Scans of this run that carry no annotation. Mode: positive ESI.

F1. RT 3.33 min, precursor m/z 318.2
m/e          I [%]
129.0        10
181.2        3
227.7        4
236.8        3
244.0        28
244.9        6
250.6        17
254.8        33
263.6        64
268.3        5
277.0        7
282.6        12
286.2        100
300.8        19
308.4        5
309.5        24
310.9        3

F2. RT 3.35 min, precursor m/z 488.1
m/e          I [%]
146.9        8
189.1        5
190.8        3
198.0        5
216.8        7
243.4        9
244.0        100
244.8        69
324.0        4
341.1        89
342.1        5
414.6        6
470.3        15
471.1        9
488.4        12

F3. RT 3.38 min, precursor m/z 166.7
m/e          I [%]
104.8        32
110.9        9
120.0        42
121.0        13
121.7        4
125.0        7
130.9        14
134.6        49
138.8        23
148.7        59
151.8        36
152.6        100
166.6        3

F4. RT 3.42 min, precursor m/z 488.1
m/e          I [%]
146.8        10
227.0        5
243.3        6
244.0        42
244.9        55
276.7        4
341.0        100
341.9        7
441.9        5
469.8        6

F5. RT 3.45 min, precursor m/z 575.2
m/e          I [%]
216.8        7
225.9        13
233.6        5
244.6        29
312.7        33
313.9        11
325.1        12
331.0        100
332.0        4
337.6        5
342.0        10
359.0        6
428.1        64
429.1        7
430.8        4
442.0        3
453.1        4
470.1        54
471.2        4
488.1        4
540.1        9
557.1        11

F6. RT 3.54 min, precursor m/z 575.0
m/e          I [%]
181.1        6
216.8        15
225.2        4
225.8        54
243.6        11
244.9        39
247.9        6
312.9        21
330.9        69
342.2        16
358.9        8
401.1        4
428.1        100
442.2        6
469.9        86
487.7        6
498.9        4
528.0        4
534.2        4
557.1        50
558.0        4
575.3        6

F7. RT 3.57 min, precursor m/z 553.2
m/e          I [%]
198.6        4
213.0        14
244.0        100
309.8        10
343.0        32
343.9        4
354.3        7
379.2        9
424.6        16
440.1        7
526.0        3
534.0        6
536.2        9
537.1        10

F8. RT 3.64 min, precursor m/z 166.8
m/e          I [%]
82.5         9
104.8        8
105.8        13
106.8        12
108.9        5
111.1        13
119.9        45
121.8        4
133.8        4
134.7        13
138.8        18
148.5        74
152.5        100

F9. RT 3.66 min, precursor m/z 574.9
m/e          I [%]
199.0        5
215.8        5
217.1        7
225.4        9
226.0        6
233.9        4
244.7        10
305.1        6
330.9        70
409.9        5
428.1        100
429.1        7
441.8        19
468.8        9
470.1        82
471.2        5
491.8        6
539.5        5
557.0        25
558.1        21
559.4        7
574.7        5

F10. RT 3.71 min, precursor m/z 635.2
m/e          I [%]
181.2        15
243.6        8
244.5        5
327.9        33
373.0        7
374.1        4
391.2        57
392.1        6
396.6        8
425.1        5
489.0        7
507.4        8
512.9        5
571.1        100
617.1        30

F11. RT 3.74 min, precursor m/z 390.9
m/e          I [%]
112.8        4
147.0        24
149.0        100
165.9        7
166.9        31
180.9        9
216.8        8
229.7        5
244.0        15
244.8        19
258.9        8
260.3        14
278.1        7
278.8        46
287.9        16
300.7        8
346.7        4
359.1        10
361.9        11
373.1        6
374.2        4
390.6        8

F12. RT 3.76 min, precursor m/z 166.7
m/e          I [%]
104.8        19
119.7        9
120.9        21
133.7        10
134.7        27
137.9        18
139.0        15
148.7        100
150.7        6
152.6        80
156.8        18
166.8        7

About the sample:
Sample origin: Pseudomonas aeruginosa
Acquired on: LCQ Advantage
Treatment: taurolithocholic acid (TLCA)
Strain: PA14
Project: Biofilm inhibitor taurolithocholic acid alters colony morphology, specialized metabolism, and virulence of Pseudomonas aeruginosa
Keywords: Bile acids, biofilms, taurolithocholic acid
MassIVE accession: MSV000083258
